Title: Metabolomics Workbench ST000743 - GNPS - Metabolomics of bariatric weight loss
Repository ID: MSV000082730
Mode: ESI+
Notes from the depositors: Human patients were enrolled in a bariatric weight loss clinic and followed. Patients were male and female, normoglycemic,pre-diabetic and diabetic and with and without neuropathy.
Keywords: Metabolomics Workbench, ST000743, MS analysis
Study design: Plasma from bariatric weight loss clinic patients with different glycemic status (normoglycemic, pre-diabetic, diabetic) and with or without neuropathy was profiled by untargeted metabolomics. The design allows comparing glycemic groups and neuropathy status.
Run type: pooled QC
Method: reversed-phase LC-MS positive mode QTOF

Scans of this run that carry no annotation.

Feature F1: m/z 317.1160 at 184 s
55.0563   4%, 57.0758   2%, 97.1046   2%, 123.1150   3%, 169.1256   2%, 245.2232   6%, 256.9653   15%, 263.2361   9%, 264.2399   4%, 281.2478   24%, 282.2534   9%, 299.2589   9%, 300.2568   3%, 317.1147   100%

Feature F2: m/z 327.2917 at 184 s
59.0643   11%, 88.1140   10%, 98.9827   32%, 152.0575   8%, 174.9938   25%, 215.0249   20%, 228.0918   11%, 233.0426   10%, 250.9980   26%, 251.0434   5%, 309.2189   6%, 310.2336   8%, 310.3020   16%, 327.2927   100%

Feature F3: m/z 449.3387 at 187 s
59.0618   43%, 104.9915   3%, 243.0192   2%, 307.2439   2%, 315.2216   2%, 367.2800   37%, 389.2572   12%, 414.3371   3%, 431.3474   3%, 449.3441   100%

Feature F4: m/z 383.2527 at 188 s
301.1433   23%, 323.2255   100%, 324.2388   5%, 383.2550   63%

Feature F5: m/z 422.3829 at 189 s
89.0601   11%, 133.0856   19%, 177.1104   4%, 195.1227   28%, 299.2978   4%, 310.2102   10%, 323.2250   24%, 327.0331   4%, 387.3280   7%, 405.3464   43%, 405.3630   90%, 422.3818   100%

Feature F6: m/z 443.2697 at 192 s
309.2117   45%, 323.2265   100%, 341.2351   5%, 383.2501   29%, 443.2682   71%

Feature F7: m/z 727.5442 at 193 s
309.2112   11%, 323.2263   4%, 383.2486   5%, 443.2691   20%, 607.4999   6%, 667.5225   100%, 727.5439   15%

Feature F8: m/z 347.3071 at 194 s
59.0607   3%, 95.0837   6%, 98.9827   4%, 209.9516   8%, 253.2588   11%, 255.2613   34%, 269.9640   7%, 272.2658   9%, 306.2862   5%, 312.9256   8%, 329.2202   5%, 329.2625   8%, 329.2938   82%, 347.3022   100%

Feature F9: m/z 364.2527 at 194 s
95.0855   4%, 253.2467   6%, 254.2517   5%, 255.2579   10%, 273.2657   4%, 323.2253   100%, 327.2893   5%, 329.2948   80%, 341.2373   7%, 347.3052   55%, 364.2524   10%

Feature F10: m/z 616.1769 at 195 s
245.2230   1%, 263.2329   1%, 263.2428   1%, 281.2451   3%, 282.2451   1%, 283.2516   1%, 453.3378   1%, 498.1516   1%, 557.1644   11%, 563.5048   1%, 581.4702   1%, 581.5114   1%, 599.5233   2%, 616.1741   100%

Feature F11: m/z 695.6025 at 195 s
59.0613   5%, 329.2443   4%, 351.3069   100%, 580.5385   67%, 635.4050   7%, 635.4482   16%, 635.4941   9%, 695.6029   41%

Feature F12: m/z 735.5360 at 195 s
345.2082   28%, 391.3368   8%, 429.2405   93%, 451.2693   17%, 617.1861   18%, 675.2487   21%, 675.5233   100%, 718.5032   5%, 735.5271   75%

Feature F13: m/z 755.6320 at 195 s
219.1749   12%, 329.2330   4%, 329.2475   5%, 411.2459   42%, 411.2743   8%, 471.2681   7%, 635.4628   8%, 669.5101   5%, 695.5094   69%, 695.5380   19%, 711.5212   8%, 755.6297   100%

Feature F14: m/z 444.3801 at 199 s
59.0624   33%, 323.2261   3%, 324.2335   11%, 363.3610   2%, 377.3430   2%, 381.3778   3%, 384.2451   5%, 409.3200   2%, 409.3735   3%, 427.3122   3%, 427.3672   2%, 427.3862   1%, 444.3818   100%

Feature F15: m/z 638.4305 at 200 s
59.0627   13%, 165.0323   6%, 297.1242   4%, 353.1946   18%, 354.1925   18%, 393.0801   4%, 415.3115   4%, 526.2159   7%, 581.2861   12%, 582.2441   9%, 582.2803   57%, 621.4850   4%, 621.5208   7%, 638.4315   100%

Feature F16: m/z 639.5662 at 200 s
59.0617   20%, 298.1391   9%, 354.1792   8%, 354.2031   14%, 526.2141   8%, 526.2400   8%, 552.4069   25%, 579.2242   8%, 579.2693   8%, 583.2805   45%, 604.5157   8%, 621.4056   10%, 621.4775   8%, 639.5601   100%

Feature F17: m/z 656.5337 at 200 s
583.2858   6%, 639.3347   100%, 656.5426   31%

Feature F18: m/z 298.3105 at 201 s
57.0756   2%, 144.1365   3%, 149.0233   8%, 150.0263   7%, 151.0296   13%, 206.0908   2%, 207.0970   2%, 256.2579   2%, 256.2740   4%, 256.9592   3%, 281.1628   5%, 281.1936   6%, 281.2417   3%, 298.3101   100%

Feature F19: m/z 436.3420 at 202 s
113.1355   3%, 149.0218   19%, 167.0363   11%, 195.1286   4%, 217.0555   4%, 261.0360   4%, 279.1630   5%, 377.1247   7%, 377.1589   5%, 391.2858   39%, 401.3293   5%, 418.3752   12%, 419.3588   9%, 436.3460   100%

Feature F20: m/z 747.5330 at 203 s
111.0890   2%, 163.1108   3%, 276.0960   10%, 294.1125   3%, 382.1407   5%, 438.1964   6%, 506.1963   10%, 544.2654   2%, 562.2579   22%, 600.3207   4%, 618.3232   49%, 674.3940   18%, 730.4491   8%, 747.5285   100%

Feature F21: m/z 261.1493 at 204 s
98.9748   100%, 99.9769   20%, 99.9859   10%, 140.0013   63%, 141.0071   42%, 158.9886   26%, 159.0347   57%, 159.9960   45%, 160.0064   6%, 160.0382   26%, 201.0627   22%

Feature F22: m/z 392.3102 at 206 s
71.0858   5%, 149.0231   100%, 150.0264   53%, 167.0321   15%, 168.0368   8%, 279.1599   5%, 280.1635   8%

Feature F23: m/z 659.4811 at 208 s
89.0616   2%, 133.0878   3%, 177.1118   2%, 199.1236   1%, 221.1373   1%, 243.1511   1%, 265.1635   1%, 341.3395   2%, 397.2510   1%, 516.3019   1%, 650.9692   10%, 650.9960   2%, 657.3835   2%, 659.4822   100%

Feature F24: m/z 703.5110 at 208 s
184.0704   13%, 301.1398   7%, 313.1704   4%, 425.3062   3%, 425.3312   7%, 425.3567   3%, 641.4769   3%, 643.3114   5%, 643.3654   4%, 643.4249   2%, 643.4756   2%, 662.2852   3%, 695.0101   5%, 703.5167   100%

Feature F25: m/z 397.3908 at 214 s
59.0621   46%, 88.1145   8%, 109.1035   17%, 119.0262   20%, 155.0296   56%, 173.0454   54%, 285.1725   100%, 337.2786   20%, 337.2955   14%, 379.1456   14%, 379.2940   36%, 379.3380   14%

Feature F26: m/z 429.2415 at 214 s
59.0619   2%, 165.0895   15%, 361.3099   1%, 380.3255   1%, 394.3690   1%, 394.3941   1%, 412.3693   1%, 429.2395   100%

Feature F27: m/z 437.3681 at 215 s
149.0235   13%, 217.0540   11%, 233.2274   14%, 235.0635   9%, 261.0454   38%, 377.1236   43%, 377.1397   40%, 377.2900   7%, 392.2880   17%, 396.2936   14%, 419.3362   8%, 419.3651   37%, 420.3799   25%, 437.3635   100%

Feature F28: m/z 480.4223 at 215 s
88.1119   79%, 89.1154   38%, 133.0807   5%, 167.9934   31%, 239.1527   8%, 281.0583   9%, 391.2953   5%, 392.3094   5%, 439.3230   8%, 445.3691   6%, 462.2472   6%, 462.2638   9%, 463.3986   100%, 463.4314   6%

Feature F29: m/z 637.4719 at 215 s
59.0627   14%, 133.0844   3%, 337.0203   4%, 413.2584   4%, 525.1822   6%, 581.2408   24%, 581.2600   6%, 601.4274   3%, 601.4628   3%, 628.9492   16%, 628.9846   3%, 637.4754   100%

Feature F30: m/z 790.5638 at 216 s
184.0727   12%, 496.3288   1%, 690.4614   1%, 772.5509   13%, 790.5654   100%
